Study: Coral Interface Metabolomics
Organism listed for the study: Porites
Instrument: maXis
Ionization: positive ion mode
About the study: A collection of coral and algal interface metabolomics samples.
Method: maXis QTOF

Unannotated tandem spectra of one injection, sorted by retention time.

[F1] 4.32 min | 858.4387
| 186.087 | 0.278 |
| 305.225 | 0.315 |
| 348.163 | 0.274 |
| 375.230 | 0.318 |
| 465.274 | 0.357 |
| 493.276 | 0.311 |
| 830.444 | 0.297 |
| 841.420 | 0.362 |
| 842.429 | 0.334 |
| 858.441 | 1.000 |

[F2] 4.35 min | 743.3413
| 272.179 | 0.151 |
| 341.108 | 0.216 |
| 349.196 | 0.143 |
| 413.186 | 0.176 |
| 419.202 | 0.149 |
| 487.733 | 0.126 |
| 622.754 | 0.126 |
| 680.408 | 0.143 |
| 741.328 | 0.174 |
| 743.336 | 1.000 |

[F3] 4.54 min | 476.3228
| 119.088 | 0.086 |
| 162.112 | 0.136 |
| 181.157 | 0.089 |
| 197.218 | 0.086 |
| 236.148 | 1.000 |
| 237.153 | 0.280 |
| 317.083 | 0.086 |
| 358.743 | 0.090 |
| 383.170 | 0.104 |
| 476.321 | 0.341 |

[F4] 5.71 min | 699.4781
| 335.218 | 0.122 |
| 343.225 | 0.070 |
| 345.197 | 0.080 |
| 358.212 | 0.072 |
| 361.234 | 1.000 |
| 362.237 | 0.495 |
| 363.222 | 0.092 |
| 363.235 | 0.107 |
| 365.232 | 0.074 |
| 387.206 | 0.105 |

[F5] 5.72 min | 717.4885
| 357.203 | 0.308 |
| 361.234 | 1.000 |
| 361.285 | 0.183 |
| 362.235 | 0.516 |
| 363.225 | 0.109 |
| 378.211 | 0.133 |
| 381.199 | 0.176 |
| 383.222 | 0.236 |
| 387.216 | 0.270 |
| 403.237 | 0.176 |

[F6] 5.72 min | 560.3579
| 151.108 | 0.369 |
| 210.111 | 0.393 |
| 238.109 | 0.631 |
| 240.123 | 0.570 |
| 244.998 | 0.151 |
| 321.243 | 1.000 |
| 322.246 | 0.283 |
| 367.264 | 0.145 |
| 385.255 | 0.145 |
| 560.358 | 0.196 |

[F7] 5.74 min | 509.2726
| 101.056 | 0.109 |
| 107.085 | 0.109 |
| 132.084 | 0.126 |
| 191.061 | 0.137 |
| 202.204 | 0.115 |
| 335.233 | 0.111 |
| 345.126 | 0.186 |
| 369.204 | 0.111 |
| 377.198 | 0.111 |
| 509.271 | 1.000 |

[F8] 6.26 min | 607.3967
| 105.068 | 0.145 |
| 150.101 | 0.106 |
| 165.054 | 0.120 |
| 291.195 | 0.114 |
| 315.066 | 0.125 |
| 315.193 | 1.000 |
| 316.194 | 0.369 |
| 339.195 | 0.153 |
| 341.201 | 0.162 |
| 343.213 | 0.137 |

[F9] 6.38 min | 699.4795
| 321.242 | 0.028 |
| 343.226 | 1.000 |
| 344.227 | 0.246 |
| 345.230 | 0.033 |
| 347.210 | 0.025 |
| 359.214 | 0.028 |
| 361.236 | 0.917 |
| 362.238 | 0.200 |
| 363.243 | 0.037 |
| 371.221 | 0.035 |

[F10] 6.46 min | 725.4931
| 343.226 | 0.258 |
| 361.235 | 0.593 |
| 373.233 | 0.289 |
| 375.216 | 0.194 |
| 383.213 | 0.345 |
| 385.235 | 0.154 |
| 387.248 | 1.000 |
| 389.208 | 0.728 |
| 390.209 | 0.147 |
| 431.257 | 0.167 |

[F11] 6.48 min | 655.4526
| 317.208 | 0.625 |
| 318.211 | 0.240 |
| 337.108 | 0.203 |
| 339.188 | 0.167 |
| 343.223 | 1.000 |
| 344.225 | 0.261 |
| 351.186 | 0.127 |
| 361.235 | 0.426 |
| 363.191 | 0.139 |
| 377.227 | 0.146 |

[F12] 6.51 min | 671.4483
| 317.210 | 0.161 |
| 343.224 | 0.221 |
| 348.234 | 0.090 |
| 349.234 | 0.437 |
| 350.242 | 0.165 |
| 373.230 | 0.111 |
| 374.239 | 0.086 |
| 375.244 | 0.073 |
| 377.228 | 1.000 |
| 378.233 | 0.186 |

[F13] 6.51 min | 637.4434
| 293.215 | 0.074 |
| 315.190 | 0.065 |
| 316.192 | 0.089 |
| 317.208 | 1.000 |
| 318.211 | 0.275 |
| 325.214 | 0.065 |
| 343.222 | 0.293 |
| 344.228 | 0.067 |
| 345.206 | 0.065 |
| 366.210 | 0.083 |

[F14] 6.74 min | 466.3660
| 147.106 | 0.098 |
| 150.066 | 0.634 |
| 151.079 | 0.099 |
| 168.036 | 0.103 |
| 168.077 | 1.000 |
| 169.104 | 0.096 |
| 205.124 | 0.096 |
| 271.143 | 0.123 |
| 377.228 | 0.101 |
| 466.363 | 0.434 |

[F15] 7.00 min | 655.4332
| 243.134 | 0.321 |
| 257.152 | 0.353 |
| 258.162 | 0.267 |
| 286.153 | 0.389 |
| 343.219 | 0.394 |
| 365.204 | 0.330 |
| 366.218 | 1.000 |
| 380.232 | 0.875 |
| 635.248 | 0.351 |
| 653.418 | 0.298 |

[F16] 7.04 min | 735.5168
| 332.230 | 0.085 |
| 359.860 | 0.077 |
| 362.826 | 0.096 |
| 369.238 | 1.000 |
| 370.242 | 0.246 |
| 371.255 | 0.857 |
| 372.255 | 0.201 |
| 389.266 | 0.816 |
| 390.270 | 0.217 |
| 391.226 | 0.104 |

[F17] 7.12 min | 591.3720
| 80.948 | 0.170 |
| 156.015 | 0.261 |
| 172.079 | 0.133 |
| 198.026 | 0.139 |
| 265.141 | 0.141 |
| 315.162 | 1.000 |
| 316.164 | 0.152 |
| 333.173 | 0.209 |
| 430.845 | 0.137 |
| 459.328 | 0.237 |

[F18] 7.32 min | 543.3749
| 152.009 | 0.095 |
| 175.148 | 0.093 |
| 204.097 | 0.116 |
| 213.085 | 0.095 |
| 234.109 | 0.213 |
| 481.338 | 0.123 |
| 511.349 | 0.156 |
| 513.365 | 0.238 |
| 514.365 | 0.160 |
| 543.375 | 1.000 |

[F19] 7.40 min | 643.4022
| 183.073 | 0.160 |
| 331.222 | 0.461 |
| 332.226 | 0.218 |
| 337.098 | 0.266 |
| 341.178 | 1.000 |
| 342.184 | 0.182 |
| 342.189 | 0.168 |
| 347.195 | 0.182 |
| 359.190 | 0.168 |
| 518.492 | 0.367 |

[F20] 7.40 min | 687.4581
| 268.017 | 0.054 |
| 331.221 | 0.240 |
| 355.224 | 1.000 |
| 356.226 | 0.204 |
| 357.236 | 0.085 |
| 358.241 | 0.068 |
| 366.164 | 0.051 |
| 371.246 | 0.065 |
| 594.232 | 0.050 |
| 654.257 | 0.073 |

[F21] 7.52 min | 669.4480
| 257.155 | 0.163 |
| 323.199 | 0.200 |
| 365.207 | 0.235 |
| 367.230 | 0.168 |
| 380.228 | 0.427 |
| 381.240 | 0.207 |
| 420.273 | 0.138 |
| 431.247 | 0.147 |
| 446.279 | 0.292 |
| 669.445 | 1.000 |

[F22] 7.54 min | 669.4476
| 209.100 | 0.190 |
| 232.146 | 0.202 |
| 365.205 | 0.451 |
| 366.210 | 0.270 |
| 380.231 | 0.918 |
| 381.235 | 0.557 |
| 431.255 | 0.186 |
| 446.277 | 0.323 |
| 639.431 | 0.202 |
| 669.443 | 1.000 |

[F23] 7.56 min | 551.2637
| 111.039 | 0.109 |
| 337.103 | 0.057 |
| 434.252 | 0.057 |
| 461.229 | 0.096 |
| 463.218 | 0.092 |
| 478.243 | 0.065 |
| 523.275 | 0.107 |
| 533.253 | 0.158 |
| 534.260 | 0.121 |
| 551.264 | 1.000 |

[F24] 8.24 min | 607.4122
| 195.108 | 0.128 |
| 233.023 | 0.136 |
| 291.115 | 0.125 |
| 515.353 | 0.138 |
| 516.351 | 0.123 |
| 550.274 | 0.121 |
| 550.604 | 0.132 |
| 566.994 | 0.123 |
| 605.391 | 0.123 |
| 607.415 | 1.000 |

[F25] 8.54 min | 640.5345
| 331.261 | 1.000 |
| 332.263 | 0.283 |
| 337.104 | 0.134 |
| 537.243 | 0.083 |
| 552.271 | 0.239 |
| 553.271 | 0.119 |
| 579.257 | 0.148 |
| 580.261 | 0.098 |
| 595.301 | 0.091 |
| 621.277 | 0.110 |

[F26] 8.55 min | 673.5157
| 151.145 | 0.119 |
| 211.045 | 0.126 |
| 331.255 | 0.313 |
| 365.244 | 1.000 |
| 365.301 | 0.461 |
| 366.246 | 0.199 |
| 462.330 | 0.145 |
| 532.637 | 0.134 |
| 534.142 | 0.134 |
| 671.581 | 0.113 |

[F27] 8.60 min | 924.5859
| 306.227 | 0.102 |
| 349.270 | 0.102 |
| 393.268 | 0.093 |
| 453.233 | 0.116 |
| 470.664 | 0.094 |
| 473.323 | 0.196 |
| 474.332 | 0.142 |
| 662.514 | 0.094 |
| 922.015 | 1.000 |
| 923.024 | 0.213 |

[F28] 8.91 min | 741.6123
| 254.820 | 0.246 |
| 256.820 | 0.258 |
| 365.789 | 0.239 |
| 367.782 | 0.387 |
| 369.774 | 0.318 |
| 380.313 | 0.423 |
| 439.384 | 0.263 |
| 455.249 | 0.239 |
| 475.780 | 0.223 |
| 741.611 | 1.000 |

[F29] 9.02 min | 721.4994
| 136.083 | 0.186 |
| 149.055 | 0.186 |
| 205.161 | 0.183 |
| 275.231 | 0.311 |
| 309.218 | 0.203 |
| 347.960 | 0.253 |
| 349.955 | 0.281 |
| 423.219 | 0.261 |
| 471.773 | 0.186 |
| 721.501 | 1.000 |

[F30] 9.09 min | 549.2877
| 138.906 | 0.103 |
| 154.092 | 0.120 |
| 403.165 | 0.097 |
| 421.033 | 0.096 |
| 447.209 | 0.120 |
| 448.215 | 0.133 |
| 461.235 | 0.111 |
| 462.239 | 0.127 |
| 521.290 | 0.163 |
| 549.287 | 1.000 |

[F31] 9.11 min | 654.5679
| 85.025 | 0.110 |
| 133.096 | 0.130 |
| 137.056 | 0.119 |
| 223.220 | 0.120 |
| 279.156 | 0.119 |
| 423.227 | 0.180 |
| 439.167 | 0.120 |
| 514.453 | 0.127 |
| 516.470 | 0.181 |
| 654.568 | 1.000 |

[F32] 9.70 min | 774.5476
| 200.856 | 0.140 |
| 221.144 | 0.121 |
| 258.821 | 0.191 |
| 314.772 | 0.198 |
| 370.739 | 0.215 |
| 372.733 | 0.248 |
| 374.734 | 0.189 |
| 430.691 | 0.201 |
| 488.666 | 0.158 |
| 774.548 | 1.000 |

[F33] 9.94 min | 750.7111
| 256.821 | 0.250 |
| 316.779 | 0.236 |
| 369.778 | 0.323 |
| 374.734 | 0.292 |
| 376.733 | 0.448 |
| 427.734 | 0.280 |
| 429.737 | 0.528 |
| 430.699 | 1.000 |
| 432.697 | 0.691 |
| 486.655 | 0.328 |

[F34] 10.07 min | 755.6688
| 256.819 | 0.186 |
| 372.735 | 0.266 |
| 374.737 | 0.194 |
| 376.734 | 0.207 |
| 428.699 | 0.200 |
| 430.695 | 0.262 |
| 432.692 | 1.000 |
| 434.689 | 0.384 |
| 488.656 | 0.521 |
| 490.651 | 0.534 |

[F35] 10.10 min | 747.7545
| 367.783 | 0.191 |
| 371.775 | 0.171 |
| 372.735 | 0.407 |
| 374.734 | 0.270 |
| 425.746 | 0.218 |
| 427.745 | 0.262 |
| 428.702 | 0.241 |
| 429.734 | 0.174 |
| 430.695 | 1.000 |
| 432.698 | 0.242 |

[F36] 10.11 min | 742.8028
| 256.823 | 0.242 |
| 314.774 | 0.369 |
| 316.779 | 0.217 |
| 364.826 | 0.360 |
| 367.782 | 1.000 |
| 369.781 | 0.351 |
| 370.741 | 0.270 |
| 372.741 | 0.387 |
| 420.789 | 0.237 |
| 423.743 | 0.365 |

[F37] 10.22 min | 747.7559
| 316.773 | 0.311 |
| 369.781 | 0.291 |
| 371.775 | 0.366 |
| 372.738 | 1.000 |
| 374.734 | 0.917 |
| 425.744 | 0.703 |
| 427.740 | 0.487 |
| 430.696 | 0.780 |
| 432.694 | 0.480 |
| 478.742 | 0.265 |

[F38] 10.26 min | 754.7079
| 370.743 | 0.303 |
| 372.740 | 0.280 |
| 430.695 | 0.617 |
| 432.695 | 0.996 |
| 434.691 | 0.585 |
| 485.693 | 0.352 |
| 486.661 | 0.392 |
| 488.653 | 1.000 |
| 490.655 | 0.713 |
| 546.617 | 0.350 |

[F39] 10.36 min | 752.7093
| 254.822 | 0.491 |
| 256.817 | 0.548 |
| 370.741 | 0.478 |
| 372.741 | 0.554 |
| 376.733 | 0.452 |
| 428.700 | 0.513 |
| 430.695 | 0.740 |
| 432.693 | 1.000 |
| 434.692 | 0.548 |
| 488.657 | 0.933 |

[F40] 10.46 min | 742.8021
| 314.781 | 0.261 |
| 362.830 | 0.338 |
| 364.823 | 0.287 |
| 367.782 | 0.895 |
| 369.782 | 1.000 |
| 370.742 | 0.590 |
| 371.775 | 0.342 |
| 420.781 | 0.279 |
| 423.747 | 0.357 |
| 425.743 | 0.467 |

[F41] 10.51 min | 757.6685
| 196.866 | 0.402 |
| 372.738 | 0.287 |
| 430.696 | 0.333 |
| 432.694 | 0.463 |
| 434.691 | 0.329 |
| 436.688 | 0.564 |
| 487.693 | 0.286 |
| 488.656 | 0.639 |
| 490.653 | 1.000 |
| 492.655 | 0.402 |

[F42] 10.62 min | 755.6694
| 256.820 | 0.331 |
| 372.740 | 0.259 |
| 430.698 | 0.266 |
| 432.694 | 0.539 |
| 434.690 | 0.403 |
| 485.691 | 0.206 |
| 486.659 | 0.220 |
| 488.657 | 1.000 |
| 490.652 | 0.629 |
| 544.616 | 0.314 |

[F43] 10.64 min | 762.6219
| 254.824 | 0.406 |
| 318.774 | 0.339 |
| 430.697 | 0.460 |
| 432.695 | 0.507 |
| 488.655 | 0.579 |
| 490.652 | 0.428 |
| 492.650 | 0.401 |
| 546.620 | 0.404 |
| 548.612 | 1.000 |
| 550.605 | 0.451 |

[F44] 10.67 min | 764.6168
| 256.819 | 0.450 |
| 372.739 | 0.426 |
| 430.694 | 0.459 |
| 432.696 | 0.609 |
| 488.652 | 0.464 |
| 490.653 | 0.532 |
| 546.611 | 0.578 |
| 548.613 | 1.000 |
| 550.603 | 0.841 |
| 606.566 | 0.550 |

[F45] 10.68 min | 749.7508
| 254.820 | 0.198 |
| 370.739 | 0.294 |
| 372.735 | 0.678 |
| 374.732 | 0.328 |
| 376.730 | 0.347 |
| 425.742 | 0.230 |
| 427.735 | 0.462 |
| 428.702 | 0.438 |
| 430.697 | 1.000 |
| 432.694 | 0.857 |

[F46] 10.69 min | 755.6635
| 254.822 | 0.361 |
| 256.818 | 0.371 |
| 374.731 | 0.405 |
| 430.695 | 0.578 |
| 432.694 | 0.857 |
| 434.686 | 0.991 |
| 488.652 | 0.719 |
| 490.652 | 1.000 |
| 492.650 | 0.426 |
| 546.614 | 0.316 |

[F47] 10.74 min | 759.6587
| 254.823 | 0.191 |
| 256.822 | 0.312 |
| 428.700 | 0.187 |
| 430.698 | 0.315 |
| 432.694 | 0.245 |
| 488.653 | 0.351 |
| 490.652 | 1.000 |
| 494.655 | 0.289 |
| 546.610 | 0.571 |
| 548.614 | 0.380 |

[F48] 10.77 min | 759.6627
| 254.823 | 0.385 |
| 256.818 | 0.344 |
| 430.699 | 0.320 |
| 434.690 | 0.353 |
| 488.653 | 0.499 |
| 490.655 | 1.000 |
| 492.651 | 0.561 |
| 546.614 | 0.428 |
| 548.609 | 0.313 |
| 550.609 | 0.481 |

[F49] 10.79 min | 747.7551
| 370.740 | 0.426 |
| 372.737 | 0.749 |
| 374.732 | 0.719 |
| 376.728 | 0.677 |
| 423.744 | 0.418 |
| 425.741 | 0.428 |
| 427.737 | 0.620 |
| 428.698 | 0.622 |
| 430.696 | 1.000 |
| 432.695 | 0.337 |

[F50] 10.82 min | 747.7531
| 370.743 | 0.523 |
| 371.778 | 0.456 |
| 372.736 | 1.000 |
| 374.733 | 0.552 |
| 376.729 | 0.502 |
| 425.742 | 0.670 |
| 427.737 | 0.758 |
| 428.699 | 0.928 |
| 430.695 | 0.799 |
| 432.692 | 0.590 |

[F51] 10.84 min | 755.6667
| 256.821 | 0.306 |
| 372.735 | 0.223 |
| 374.735 | 0.220 |
| 430.694 | 0.681 |
| 432.693 | 0.753 |
| 434.689 | 0.352 |
| 485.695 | 0.231 |
| 486.657 | 0.543 |
| 488.654 | 1.000 |
| 490.651 | 0.717 |

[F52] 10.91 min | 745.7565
| 314.776 | 0.465 |
| 369.782 | 0.570 |
| 370.741 | 0.623 |
| 372.737 | 1.000 |
| 374.737 | 0.442 |
| 423.743 | 0.383 |
| 425.742 | 0.832 |
| 427.736 | 0.415 |
| 478.735 | 0.446 |
| 480.747 | 0.421 |

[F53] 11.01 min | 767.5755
| 254.822 | 0.585 |
| 256.823 | 0.565 |
| 372.738 | 0.377 |
| 374.732 | 0.343 |
| 488.655 | 1.000 |
| 490.655 | 0.558 |
| 550.612 | 0.768 |
| 604.568 | 0.365 |
| 606.574 | 0.345 |
| 608.570 | 0.363 |

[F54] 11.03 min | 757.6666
| 256.823 | 0.451 |
| 430.695 | 0.280 |
| 432.692 | 0.455 |
| 434.690 | 0.408 |
| 488.654 | 0.735 |
| 490.651 | 1.000 |
| 492.650 | 0.457 |
| 544.624 | 0.300 |
| 546.613 | 0.196 |
| 548.612 | 0.234 |

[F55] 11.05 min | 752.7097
| 256.816 | 0.344 |
| 374.735 | 0.402 |
| 428.703 | 0.388 |
| 430.696 | 1.000 |
| 432.694 | 0.964 |
| 434.695 | 0.316 |
| 485.699 | 0.373 |
| 486.658 | 0.468 |
| 488.656 | 0.417 |
| 490.653 | 0.483 |

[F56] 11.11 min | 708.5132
| 233.030 | 0.236 |
| 495.271 | 0.723 |
| 496.272 | 0.225 |
| 551.329 | 0.940 |
| 552.334 | 0.552 |
| 607.395 | 1.000 |
| 608.391 | 0.347 |
| 609.396 | 0.277 |
| 663.453 | 0.622 |
| 664.449 | 0.412 |

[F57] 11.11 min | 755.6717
| 374.733 | 0.466 |
| 428.699 | 0.396 |
| 430.701 | 0.606 |
| 432.695 | 0.682 |
| 434.691 | 0.591 |
| 436.689 | 0.331 |
| 486.656 | 0.481 |
| 488.656 | 1.000 |
| 490.653 | 0.825 |
| 492.651 | 0.365 |

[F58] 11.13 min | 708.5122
| 254.817 | 0.210 |
| 439.197 | 0.285 |
| 495.267 | 0.411 |
| 496.271 | 0.486 |
| 551.328 | 0.813 |
| 552.328 | 0.439 |
| 607.392 | 0.928 |
| 608.393 | 0.530 |
| 663.454 | 1.000 |
| 664.462 | 0.860 |

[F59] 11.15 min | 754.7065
| 254.823 | 0.408 |
| 258.817 | 0.254 |
| 374.736 | 0.302 |
| 430.698 | 1.000 |
| 432.696 | 0.786 |
| 434.691 | 0.601 |
| 436.690 | 0.254 |
| 486.660 | 0.479 |
| 488.655 | 0.933 |
| 490.653 | 0.737 |

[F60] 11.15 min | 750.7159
| 372.737 | 0.485 |
| 374.734 | 0.549 |
| 376.736 | 0.339 |
| 428.700 | 0.433 |
| 429.734 | 0.373 |
| 430.698 | 1.000 |
| 432.691 | 0.742 |
| 485.696 | 0.214 |
| 486.657 | 0.238 |
| 488.655 | 0.263 |

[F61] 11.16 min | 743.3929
| 254.827 | 0.352 |
| 367.782 | 0.610 |
| 369.779 | 1.000 |
| 370.742 | 0.463 |
| 372.741 | 0.494 |
| 422.794 | 0.487 |
| 423.746 | 0.591 |
| 425.745 | 0.401 |
| 427.741 | 0.356 |
| 685.426 | 0.427 |

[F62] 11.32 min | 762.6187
| 254.823 | 0.509 |
| 256.822 | 0.462 |
| 430.698 | 0.559 |
| 432.694 | 1.000 |
| 486.660 | 0.434 |
| 488.656 | 0.563 |
| 490.650 | 0.583 |
| 546.612 | 0.693 |
| 548.610 | 0.882 |
| 550.610 | 0.755 |

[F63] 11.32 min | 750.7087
| 254.820 | 0.391 |
| 374.735 | 0.619 |
| 376.732 | 0.425 |
| 427.736 | 0.431 |
| 428.703 | 0.399 |
| 429.728 | 0.325 |
| 430.694 | 1.000 |
| 432.695 | 0.657 |
| 485.698 | 0.294 |
| 486.660 | 0.357 |

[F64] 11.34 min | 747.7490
| 369.775 | 0.306 |
| 372.737 | 0.884 |
| 374.732 | 0.445 |
| 425.737 | 0.597 |
| 427.737 | 0.312 |
| 428.699 | 0.473 |
| 430.694 | 1.000 |
| 432.698 | 0.342 |
| 481.699 | 0.331 |
| 483.699 | 0.386 |

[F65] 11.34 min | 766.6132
| 430.692 | 0.188 |
| 490.656 | 0.177 |
| 548.612 | 0.504 |
| 550.607 | 0.529 |
| 552.608 | 0.676 |
| 603.598 | 0.215 |
| 604.569 | 0.309 |
| 606.565 | 1.000 |
| 608.568 | 0.849 |
| 662.532 | 0.353 |

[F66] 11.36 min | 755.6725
| 254.823 | 0.255 |
| 256.821 | 0.256 |
| 372.737 | 0.233 |
| 430.698 | 0.540 |
| 432.693 | 0.753 |
| 434.694 | 0.393 |
| 486.657 | 0.238 |
| 488.655 | 1.000 |
| 490.651 | 0.695 |
| 543.658 | 0.204 |

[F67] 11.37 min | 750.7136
| 372.739 | 0.322 |
| 374.734 | 0.551 |
| 427.736 | 0.303 |
| 428.700 | 0.439 |
| 430.697 | 1.000 |
| 432.693 | 0.955 |
| 434.686 | 0.308 |
| 483.705 | 0.374 |
| 486.660 | 0.467 |
| 488.658 | 0.370 |

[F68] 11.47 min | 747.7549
| 256.820 | 0.317 |
| 369.783 | 0.438 |
| 371.773 | 0.290 |
| 372.740 | 1.000 |
| 374.735 | 0.539 |
| 427.741 | 0.407 |
| 428.700 | 0.424 |
| 430.697 | 0.558 |
| 432.698 | 0.531 |
| 483.701 | 0.562 |

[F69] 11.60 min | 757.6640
| 256.817 | 0.514 |
| 430.698 | 0.277 |
| 432.692 | 0.463 |
| 434.690 | 0.419 |
| 486.661 | 0.257 |
| 488.656 | 0.673 |
| 490.652 | 1.000 |
| 492.651 | 0.615 |
| 546.611 | 0.447 |
| 548.613 | 0.357 |

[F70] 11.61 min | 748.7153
| 256.820 | 0.313 |
| 372.736 | 0.567 |
| 374.734 | 0.527 |
| 376.731 | 0.325 |
| 425.741 | 0.569 |
| 427.739 | 0.348 |
| 428.698 | 0.565 |
| 430.698 | 1.000 |
| 432.693 | 0.770 |
| 483.699 | 0.336 |

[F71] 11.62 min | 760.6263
| 254.825 | 0.337 |
| 256.819 | 0.764 |
| 258.816 | 0.350 |
| 428.700 | 0.443 |
| 430.699 | 0.561 |
| 490.655 | 0.729 |
| 492.650 | 0.870 |
| 546.612 | 0.715 |
| 548.607 | 1.000 |
| 550.608 | 0.370 |

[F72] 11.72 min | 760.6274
| 256.821 | 0.628 |
| 430.698 | 0.590 |
| 432.696 | 0.631 |
| 434.695 | 0.606 |
| 488.653 | 0.675 |
| 490.652 | 0.904 |
| 492.652 | 1.000 |
| 546.613 | 0.593 |
| 548.613 | 0.913 |
| 550.615 | 0.792 |

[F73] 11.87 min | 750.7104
| 372.744 | 0.285 |
| 374.730 | 0.401 |
| 425.744 | 0.343 |
| 427.732 | 0.300 |
| 428.702 | 0.409 |
| 430.698 | 1.000 |
| 432.693 | 0.429 |
| 434.690 | 0.309 |
| 486.657 | 0.497 |
| 488.655 | 0.383 |

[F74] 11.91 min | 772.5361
| 256.821 | 1.000 |
| 372.735 | 0.579 |
| 374.735 | 0.371 |
| 430.694 | 0.517 |
| 432.697 | 0.294 |
| 434.688 | 0.344 |
| 488.652 | 0.519 |
| 490.653 | 0.615 |
| 492.650 | 0.467 |
| 610.574 | 0.304 |

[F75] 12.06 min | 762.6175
| 254.821 | 0.255 |
| 372.738 | 0.317 |
| 430.692 | 0.556 |
| 432.699 | 0.608 |
| 434.695 | 0.262 |
| 488.653 | 0.641 |
| 546.611 | 0.416 |
| 548.606 | 1.000 |
| 550.601 | 0.619 |
| 606.568 | 0.367 |

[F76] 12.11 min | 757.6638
| 256.820 | 0.288 |
| 372.739 | 0.214 |
| 430.696 | 0.404 |
| 432.692 | 0.440 |
| 434.693 | 0.261 |
| 488.655 | 0.638 |
| 490.651 | 1.000 |
| 544.618 | 0.217 |
| 546.612 | 0.503 |
| 548.614 | 0.337 |

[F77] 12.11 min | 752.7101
| 196.862 | 0.254 |
| 256.820 | 0.300 |
| 370.746 | 0.200 |
| 372.738 | 0.228 |
| 374.731 | 0.206 |
| 430.696 | 0.551 |
| 432.692 | 1.000 |
| 486.658 | 0.309 |
| 488.653 | 0.579 |
| 490.653 | 0.230 |

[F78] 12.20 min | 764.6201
| 256.820 | 0.497 |
| 258.814 | 0.385 |
| 374.735 | 0.596 |
| 432.693 | 0.493 |
| 488.654 | 0.638 |
| 546.616 | 0.396 |
| 548.610 | 0.486 |
| 550.604 | 1.000 |
| 552.605 | 0.509 |
| 606.567 | 0.389 |

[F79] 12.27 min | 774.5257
| 254.824 | 0.461 |
| 256.817 | 0.759 |
| 258.817 | 0.691 |
| 374.734 | 0.503 |
| 428.695 | 0.455 |
| 430.697 | 1.000 |
| 432.695 | 0.581 |
| 488.656 | 0.572 |
| 490.651 | 0.497 |
| 608.563 | 0.726 |

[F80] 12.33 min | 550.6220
| 123.033 | 0.121 |
| 133.085 | 0.131 |
| 196.865 | 0.301 |
| 200.855 | 0.197 |
| 290.932 | 0.121 |
| 315.122 | 0.148 |
| 335.200 | 0.127 |
| 397.223 | 0.133 |
| 547.334 | 0.123 |
| 550.626 | 1.000 |

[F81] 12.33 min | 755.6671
| 254.819 | 0.245 |
| 258.816 | 0.194 |
| 372.736 | 0.288 |
| 374.731 | 0.272 |
| 430.700 | 0.216 |
| 432.696 | 0.332 |
| 434.686 | 0.271 |
| 485.695 | 0.213 |
| 488.655 | 1.000 |
| 490.650 | 0.862 |

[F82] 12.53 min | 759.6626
| 196.866 | 0.324 |
| 256.818 | 0.410 |
| 370.732 | 0.353 |
| 372.737 | 0.408 |
| 432.695 | 0.389 |
| 486.655 | 0.276 |
| 488.651 | 0.699 |
| 490.650 | 1.000 |
| 546.610 | 0.611 |
| 548.609 | 0.527 |

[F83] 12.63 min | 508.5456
| 82.945 | 0.087 |
| 149.080 | 0.083 |
| 172.012 | 0.104 |
| 190.022 | 0.094 |
| 191.020 | 0.084 |
| 198.858 | 0.089 |
| 217.080 | 0.083 |
| 284.294 | 0.109 |
| 411.204 | 0.087 |
| 508.548 | 1.000 |

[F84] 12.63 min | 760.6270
| 254.824 | 0.453 |
| 256.820 | 0.287 |
| 430.696 | 0.362 |
| 432.694 | 0.364 |
| 434.691 | 0.304 |
| 490.653 | 0.621 |
| 492.651 | 0.722 |
| 546.611 | 1.000 |
| 548.612 | 0.862 |
| 550.609 | 0.390 |

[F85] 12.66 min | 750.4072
| 374.733 | 0.259 |
| 376.736 | 0.282 |
| 427.736 | 0.221 |
| 428.705 | 0.421 |
| 430.694 | 0.846 |
| 432.690 | 0.753 |
| 488.651 | 0.249 |
| 709.380 | 1.000 |
| 710.381 | 0.664 |
| 711.379 | 0.648 |

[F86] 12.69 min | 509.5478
| 80.944 | 0.291 |
| 121.068 | 0.282 |
| 138.904 | 0.261 |
| 196.866 | 0.333 |
| 256.264 | 0.376 |
| 275.198 | 0.256 |
| 286.295 | 0.265 |
| 312.985 | 0.316 |
| 507.307 | 0.316 |
| 509.549 | 1.000 |

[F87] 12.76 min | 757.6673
| 258.815 | 0.457 |
| 430.700 | 0.630 |
| 432.695 | 0.346 |
| 434.693 | 0.526 |
| 488.657 | 1.000 |
| 490.652 | 0.936 |
| 492.652 | 0.595 |
| 544.622 | 0.325 |
| 546.606 | 0.462 |
| 548.609 | 0.438 |

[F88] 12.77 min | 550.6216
| 87.976 | 0.093 |
| 100.912 | 0.089 |
| 138.924 | 0.119 |
| 147.014 | 0.101 |
| 196.861 | 0.090 |
| 216.002 | 0.119 |
| 256.819 | 0.125 |
| 274.967 | 0.096 |
| 403.284 | 0.096 |
| 550.627 | 1.000 |

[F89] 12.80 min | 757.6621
| 256.822 | 0.383 |
| 374.734 | 0.287 |
| 429.086 | 0.257 |
| 432.694 | 0.581 |
| 434.692 | 0.289 |
| 486.663 | 0.296 |
| 488.656 | 0.615 |
| 490.654 | 1.000 |
| 546.613 | 0.603 |
| 548.605 | 0.318 |

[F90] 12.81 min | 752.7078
| 196.863 | 0.224 |
| 254.821 | 0.257 |
| 256.819 | 0.230 |
| 374.733 | 0.255 |
| 428.697 | 0.342 |
| 430.696 | 1.000 |
| 432.693 | 0.566 |
| 434.693 | 0.261 |
| 486.656 | 0.473 |
| 488.653 | 0.528 |

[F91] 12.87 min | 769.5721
| 254.823 | 0.889 |
| 256.819 | 1.000 |
| 258.814 | 0.802 |
| 312.780 | 0.540 |
| 372.733 | 0.874 |
| 374.736 | 0.578 |
| 430.696 | 0.680 |
| 488.654 | 0.501 |
| 490.650 | 0.763 |
| 608.559 | 0.738 |

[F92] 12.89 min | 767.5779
| 254.821 | 1.000 |
| 256.819 | 0.576 |
| 312.782 | 0.422 |
| 372.736 | 0.632 |
| 430.693 | 0.548 |
| 488.654 | 0.720 |
| 490.652 | 0.503 |
| 548.610 | 0.373 |
| 550.604 | 0.441 |
| 606.564 | 0.403 |

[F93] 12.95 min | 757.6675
| 487.691 | 0.331 |
| 488.656 | 0.825 |
| 490.650 | 1.000 |
| 540.696 | 0.251 |
| 543.652 | 0.574 |
| 544.621 | 0.278 |
| 545.650 | 0.466 |
| 546.616 | 0.774 |
| 548.610 | 0.704 |
| 599.616 | 0.286 |

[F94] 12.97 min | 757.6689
| 256.819 | 0.290 |
| 370.740 | 0.347 |
| 374.730 | 0.303 |
| 430.695 | 0.369 |
| 432.689 | 0.424 |
| 486.654 | 0.336 |
| 488.655 | 0.659 |
| 489.691 | 0.347 |
| 490.651 | 1.000 |
| 548.612 | 0.431 |

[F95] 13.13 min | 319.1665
| 107.060 | 0.118 |
| 172.084 | 0.099 |
| 196.086 | 0.111 |
| 213.112 | 0.549 |
| 214.117 | 0.111 |
| 236.111 | 0.149 |
| 237.114 | 0.257 |
| 238.111 | 0.116 |
| 261.117 | 0.118 |
| 319.165 | 1.000 |

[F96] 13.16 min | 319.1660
| 90.976 | 0.147 |
| 119.071 | 0.145 |
| 173.105 | 0.154 |
| 213.113 | 0.601 |
| 227.131 | 0.154 |
| 237.113 | 0.819 |
| 238.112 | 0.176 |
| 263.110 | 0.172 |
| 278.140 | 0.237 |
| 319.167 | 1.000 |
